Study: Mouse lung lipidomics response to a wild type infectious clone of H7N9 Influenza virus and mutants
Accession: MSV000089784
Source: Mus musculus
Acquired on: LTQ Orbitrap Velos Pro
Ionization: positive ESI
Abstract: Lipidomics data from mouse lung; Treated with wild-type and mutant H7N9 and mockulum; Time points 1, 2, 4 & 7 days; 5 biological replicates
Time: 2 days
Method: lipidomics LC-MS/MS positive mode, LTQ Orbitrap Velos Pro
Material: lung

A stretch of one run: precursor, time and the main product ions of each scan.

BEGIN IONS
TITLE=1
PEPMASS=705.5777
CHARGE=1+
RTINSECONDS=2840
183.997 100
184.994 32
185.976 14
687.610 17
END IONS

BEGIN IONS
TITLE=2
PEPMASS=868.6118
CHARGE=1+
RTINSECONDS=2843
258.107 61
361.330 15
564.423 26
611.623 84
625.740 18
683.662 100
767.725 31
770.672 16
781.428 19
808.779 21
809.670 36
810.615 17
836.812 16
850.698 55
END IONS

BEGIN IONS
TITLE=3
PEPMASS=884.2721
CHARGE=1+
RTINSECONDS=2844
184.060 36
298.039 26
356.211 32
357.120 65
358.011 54
359.086 71
583.249 31
699.653 98
821.141 100
824.737 31
825.555 89
826.703 65
865.722 53
866.719 75
END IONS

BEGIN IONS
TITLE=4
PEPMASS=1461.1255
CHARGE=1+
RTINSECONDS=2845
703.627 44
704.674 69
705.650 33
730.638 31
731.599 39
756.589 60
757.596 100
758.663 63
770.669 7
771.704 8
772.680 9
939.729 31
940.664 94
941.734 87
END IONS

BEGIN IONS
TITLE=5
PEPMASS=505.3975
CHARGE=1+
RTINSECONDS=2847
266.229 11
281.032 18
283.122 22
417.187 13
445.300 24
447.235 17
460.356 46
461.490 12
470.357 11
486.467 12
487.401 100
488.436 31
489.169 23
497.062 18
END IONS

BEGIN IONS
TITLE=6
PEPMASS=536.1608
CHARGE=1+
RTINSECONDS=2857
149.044 67
167.055 16
221.083 12
223.062 9
225.042 10
239.094 6
281.050 71
299.060 100
326.964 9
341.016 9
344.975 35
359.027 13
415.035 15
417.855 14
END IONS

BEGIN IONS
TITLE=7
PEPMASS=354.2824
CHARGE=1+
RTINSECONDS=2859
103.032 100
175.020 66
266.889 6
309.283 2
337.207 33
END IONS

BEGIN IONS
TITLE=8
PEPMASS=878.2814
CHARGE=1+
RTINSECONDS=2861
267.043 9
281.020 25
297.022 7
340.994 12
355.068 100
371.099 29
429.089 23
445.129 28
503.135 29
519.167 8
577.196 13
815.097 51
819.664 16
860.708 6
END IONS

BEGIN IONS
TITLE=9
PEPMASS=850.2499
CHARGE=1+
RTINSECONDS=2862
266.957 8
280.963 13
341.020 10
355.047 73
371.138 24
429.156 23
445.066 18
503.097 20
512.310 7
519.177 6
577.140 10
813.819 5
815.171 100
832.846 9
END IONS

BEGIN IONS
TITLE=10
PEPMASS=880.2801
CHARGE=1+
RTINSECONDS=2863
281.152 33
355.086 97
356.099 67
357.094 84
371.144 24
429.195 23
430.189 31
431.191 29
445.087 24
447.135 40
503.137 32
635.609 48
793.671 33
817.194 100
END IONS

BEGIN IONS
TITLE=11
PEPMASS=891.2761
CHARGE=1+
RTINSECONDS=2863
309.227 63
506.382 25
611.725 23
612.799 41
705.668 48
706.790 30
805.640 27
827.967 22
831.001 39
831.752 31
832.598 32
833.756 25
872.723 59
873.783 100
END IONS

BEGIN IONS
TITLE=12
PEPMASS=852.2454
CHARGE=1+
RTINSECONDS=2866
355.087 33
356.139 21
357.111 27
371.167 13
373.180 10
430.049 8
431.208 11
445.158 14
447.249 8
505.201 9
793.606 10
816.105 13
817.228 100
834.450 15
END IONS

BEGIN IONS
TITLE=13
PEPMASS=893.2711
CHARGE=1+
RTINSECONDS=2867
629.676 44
630.764 100
632.573 24
636.572 29
652.613 33
708.783 19
792.776 17
829.912 40
833.690 38
834.652 30
857.844 34
860.666 35
874.700 34
876.027 33
END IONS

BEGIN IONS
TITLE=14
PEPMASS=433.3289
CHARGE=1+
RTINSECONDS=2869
85.096 35
99.104 17
127.071 56
141.019 72
148.940 19
210.930 6
275.075 100
289.084 98
293.218 37
307.149 29
320.855 41
322.355 7
322.974 24
415.335 15
END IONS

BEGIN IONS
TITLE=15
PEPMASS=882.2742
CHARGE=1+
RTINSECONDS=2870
183.992 100
283.066 18
355.143 23
356.112 16
357.175 25
358.178 16
370.981 15
431.177 15
637.599 16
638.632 19
794.516 16
795.614 28
819.369 14
864.679 32
END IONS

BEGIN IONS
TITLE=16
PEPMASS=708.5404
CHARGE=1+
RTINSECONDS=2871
124.999 3
184.072 100
185.076 26
186.077 12
END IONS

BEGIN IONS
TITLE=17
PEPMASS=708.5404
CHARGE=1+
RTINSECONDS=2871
184.014 100
184.994 32
185.989 14
END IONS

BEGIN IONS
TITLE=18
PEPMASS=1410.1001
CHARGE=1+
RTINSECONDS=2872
685.804 2
703.633 61
704.621 60
705.657 2
706.609 73
707.604 70
717.643 2
718.620 5
720.651 7
721.682 7
887.825 2
889.689 82
890.676 100
1351.116 3
END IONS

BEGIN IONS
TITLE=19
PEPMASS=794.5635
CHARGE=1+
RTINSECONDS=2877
183.987 100
577.606 8
653.586 19
735.563 12
751.732 2
776.663 6
777.661 2
END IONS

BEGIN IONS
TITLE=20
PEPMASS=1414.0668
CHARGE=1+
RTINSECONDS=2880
706.608 58
707.605 100
708.597 58
720.619 8
721.651 15
722.619 9
889.678 2
890.672 6
891.622 4
1355.181 6
END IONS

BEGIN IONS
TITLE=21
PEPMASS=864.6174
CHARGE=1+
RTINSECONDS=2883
355.111 8
563.151 19
579.118 7
651.569 21
679.039 9
679.728 23
681.598 7
706.637 14
728.596 28
801.085 22
801.990 8
805.607 10
806.654 100
846.660 33
END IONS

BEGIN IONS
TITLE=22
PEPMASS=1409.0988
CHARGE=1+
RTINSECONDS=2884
685.620 2
703.654 65
706.634 81
717.668 4
720.698 9
809.815 2
886.743 2
889.673 100
END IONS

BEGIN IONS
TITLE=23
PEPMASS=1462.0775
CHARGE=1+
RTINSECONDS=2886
706.609 84
707.584 81
708.497 3
720.703 15
721.755 10
756.636 94
757.618 100
770.614 13
771.649 18
889.758 5
890.772 5
939.749 3
940.801 5
1404.294 12
END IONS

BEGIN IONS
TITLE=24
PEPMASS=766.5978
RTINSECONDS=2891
184.025 100
364.300 2
480.474 3
496.472 5
583.613 6
623.624 3
624.610 4
625.583 37
661.517 4
707.554 13
708.611 10
721.591 17
748.572 7
749.667 2
END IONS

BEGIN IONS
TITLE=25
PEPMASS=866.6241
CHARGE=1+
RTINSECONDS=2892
184.022 49
355.091 17
564.149 16
565.104 37
625.635 31
653.647 15
655.143 17
681.682 100
683.553 26
803.207 76
806.620 18
807.627 48
808.670 74
848.769 64
END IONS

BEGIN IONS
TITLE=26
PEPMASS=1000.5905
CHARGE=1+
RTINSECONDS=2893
376.175 18
394.053 25
604.512 18
706.614 31
720.563 21
775.615 30
806.557 24
856.087 20
915.246 27
941.691 20
968.733 30
969.396 21
972.870 42
982.806 100
END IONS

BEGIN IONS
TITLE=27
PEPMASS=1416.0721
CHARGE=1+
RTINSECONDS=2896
124.999 4
184.072 100
185.076 22
186.077 13
END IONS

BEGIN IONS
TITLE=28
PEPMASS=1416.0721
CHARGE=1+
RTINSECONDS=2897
706.624 24
707.623 74
708.642 100
709.608 72
710.637 26
720.679 4
721.649 11
722.679 15
723.628 10
724.654 5
891.797 5
892.704 7
893.729 2
1357.185 6
END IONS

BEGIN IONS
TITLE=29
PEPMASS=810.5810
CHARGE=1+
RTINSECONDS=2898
124.999 4
184.072 100
185.076 29
186.077 24
187.080 4
END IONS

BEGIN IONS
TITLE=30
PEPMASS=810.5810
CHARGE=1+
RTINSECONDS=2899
184.026 100
185.012 36
186.026 28
187.070 5
669.683 4
728.594 14
792.701 3
END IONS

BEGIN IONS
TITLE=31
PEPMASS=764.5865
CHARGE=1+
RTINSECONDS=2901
183.971 17
579.613 6
623.496 92
624.241 3
706.567 100
707.329 4
746.501 3
END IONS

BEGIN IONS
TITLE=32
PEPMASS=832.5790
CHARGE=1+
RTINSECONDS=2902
183.993 100
281.035 3
355.022 11
647.555 12
648.547 4
771.566 6
772.521 33
773.508 11
814.577 3
END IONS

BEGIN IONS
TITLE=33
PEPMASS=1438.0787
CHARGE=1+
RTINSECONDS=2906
706.616 96
707.560 2
720.627 12
731.767 3
732.618 100
733.530 2
746.607 15
889.671 5
915.637 6
1379.086 6
END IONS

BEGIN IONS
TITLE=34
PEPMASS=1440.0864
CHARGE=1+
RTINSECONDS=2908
706.600 62
707.617 90
708.609 45
720.617 10
721.624 11
722.717 7
732.637 58
733.619 100
734.605 66
746.649 9
747.630 13
748.614 11
916.759 5
1381.146 10
END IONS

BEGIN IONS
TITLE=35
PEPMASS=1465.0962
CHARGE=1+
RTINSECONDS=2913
732.639 100
733.597 84
734.203 3
746.628 13
747.616 13
915.664 5
916.730 5
1406.151 5
END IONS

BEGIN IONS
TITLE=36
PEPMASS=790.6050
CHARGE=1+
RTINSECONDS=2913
183.996 34
526.406 3
604.712 2
605.587 82
649.542 100
650.688 3
731.696 2
732.621 81
772.628 7
END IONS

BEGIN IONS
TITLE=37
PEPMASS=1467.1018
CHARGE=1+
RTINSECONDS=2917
732.643 41
733.629 99
734.636 100
735.632 39
746.720 7
747.635 14
748.633 14
749.687 6
915.759 3
916.716 5
917.696 6
918.663 4
1408.184 8
END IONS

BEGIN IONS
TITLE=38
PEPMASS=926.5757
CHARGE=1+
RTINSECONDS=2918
349.332 11
381.354 16
478.365 26
502.607 12
550.260 39
554.557 17
730.497 11
732.633 14
820.982 13
824.663 18
866.471 12
867.675 19
908.670 100
909.964 13
END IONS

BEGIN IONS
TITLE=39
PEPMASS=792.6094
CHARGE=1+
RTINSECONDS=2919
184.013 58
185.018 6
605.584 5
606.698 8
607.687 42
623.601 100
624.551 6
649.692 5
651.547 70
732.664 6
733.626 23
734.642 34
774.597 31
775.594 4
END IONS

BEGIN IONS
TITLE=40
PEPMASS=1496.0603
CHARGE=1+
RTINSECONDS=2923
732.683 39
733.662 24
746.743 9
747.797 12
748.574 74
749.654 100
763.881 11
764.667 39
765.612 49
790.667 16
791.756 20
1130.366 13
1131.056 30
1438.155 34
END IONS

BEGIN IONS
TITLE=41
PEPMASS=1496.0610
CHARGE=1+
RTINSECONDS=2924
706.590 14
732.695 72
733.563 5
746.810 9
748.603 100
762.580 15
763.671 22
764.597 81
778.676 11
790.617 19
947.788 5
1129.912 26
1130.640 12
1437.206 17
END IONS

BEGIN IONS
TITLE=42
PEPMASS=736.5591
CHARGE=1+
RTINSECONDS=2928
124.999 3
184.072 100
185.076 39
186.077 44
187.080 10
END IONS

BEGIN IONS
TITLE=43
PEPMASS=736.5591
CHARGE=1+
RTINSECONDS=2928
183.992 100
184.964 47
185.954 55
186.939 15
187.952 3
718.673 2
END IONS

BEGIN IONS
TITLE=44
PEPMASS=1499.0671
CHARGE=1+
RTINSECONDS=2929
732.732 44
733.762 32
734.687 10
746.548 17
747.601 11
748.662 20
750.595 30
751.817 13
765.852 16
766.623 94
767.618 100
780.938 13
1133.065 18
1440.275 22
END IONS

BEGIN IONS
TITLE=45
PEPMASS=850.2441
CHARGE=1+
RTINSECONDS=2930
281.061 22
302.081 34
355.077 86
371.209 35
429.172 26
445.178 30
476.358 49
478.418 68
503.245 23
534.406 32
651.677 25
790.697 45
815.237 100
832.692 31
END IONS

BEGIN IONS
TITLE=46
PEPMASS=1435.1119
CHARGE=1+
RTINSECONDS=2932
685.646 2
703.687 64
706.624 3
729.666 3
732.647 82
733.791 2
746.751 9
889.690 3
915.041 6
915.723 100
916.681 3
END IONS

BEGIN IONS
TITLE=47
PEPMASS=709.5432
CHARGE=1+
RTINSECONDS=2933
124.999 2
184.072 100
185.076 37
186.077 29
187.080 4
END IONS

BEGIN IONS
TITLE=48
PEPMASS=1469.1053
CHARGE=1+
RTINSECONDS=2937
706.702 12
732.712 17
733.765 43
734.706 75
735.711 100
736.673 68
737.658 40
738.597 14
748.774 14
749.702 24
750.712 9
764.740 17
1104.541 13
1411.199 14
END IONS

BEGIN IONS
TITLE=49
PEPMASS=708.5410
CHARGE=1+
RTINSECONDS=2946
124.999 7
184.072 100
185.076 26
186.077 12
END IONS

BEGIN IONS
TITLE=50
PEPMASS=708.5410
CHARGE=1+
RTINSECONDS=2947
184.029 100
185.039 31
186.045 16
END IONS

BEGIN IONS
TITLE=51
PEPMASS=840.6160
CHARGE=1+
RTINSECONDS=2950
184.022 3
627.600 9
653.726 2
654.627 3
655.622 100
699.652 17
755.675 2
781.695 3
782.623 66
805.099 5
822.637 4
END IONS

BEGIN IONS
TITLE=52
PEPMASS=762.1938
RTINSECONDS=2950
184.028 100
355.064 79
356.105 52
357.096 90
371.098 76
372.100 48
373.096 82
431.167 29
445.181 28
446.158 21
447.148 48
577.736 21
702.592 24
744.687 37
END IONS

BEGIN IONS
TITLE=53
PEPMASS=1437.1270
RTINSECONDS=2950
704.656 5
705.649 66
719.799 3
732.613 98
733.634 8
746.696 10
915.684 100
916.711 8
917.824 7
END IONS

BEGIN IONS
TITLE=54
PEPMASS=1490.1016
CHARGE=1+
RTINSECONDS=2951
706.600 13
707.640 20
708.670 8
732.668 95
733.642 5
746.691 15
757.694 6
758.664 100
772.696 16
782.714 11
783.684 23
784.706 14
915.728 5
1431.231 8
END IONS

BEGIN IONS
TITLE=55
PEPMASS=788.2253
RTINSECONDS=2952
183.994 37
355.041 10
371.130 9
603.614 84
645.617 7
646.549 78
647.628 38
664.661 7
728.501 19
729.534 17
743.637 7
744.531 100
745.564 33
770.600 8
END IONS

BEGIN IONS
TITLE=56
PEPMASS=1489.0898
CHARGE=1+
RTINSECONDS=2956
705.891 10
706.656 78
707.625 62
720.620 9
721.723 9
755.664 10
756.660 14
757.655 10
782.694 87
783.689 100
796.649 10
797.707 13
966.742 17
967.815 8
END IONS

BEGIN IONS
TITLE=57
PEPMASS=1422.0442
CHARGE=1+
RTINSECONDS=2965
640.737 7
672.379 6
689.597 5
690.559 33
706.008 10
716.603 8
732.669 100
733.866 4
746.599 10
873.763 7
916.722 7
1363.109 30
1376.197 21
1404.293 27
END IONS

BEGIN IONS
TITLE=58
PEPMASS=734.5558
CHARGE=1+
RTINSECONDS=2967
184.050 100
185.016 29
186.029 12
END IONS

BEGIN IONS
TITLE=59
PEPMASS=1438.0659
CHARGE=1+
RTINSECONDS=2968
705.817 8
706.625 82
707.625 85
720.657 10
721.637 12
732.620 88
733.611 100
734.577 9
746.650 13
747.664 14
915.703 11
916.674 20
917.726 10
1380.134 10
END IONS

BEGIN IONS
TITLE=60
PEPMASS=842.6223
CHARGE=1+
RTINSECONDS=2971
184.033 12
476.349 3
655.770 7
656.717 14
657.665 100
701.736 4
782.585 10
783.699 22
784.728 94
804.769 3
806.569 3
824.017 3
824.684 17
825.754 4
END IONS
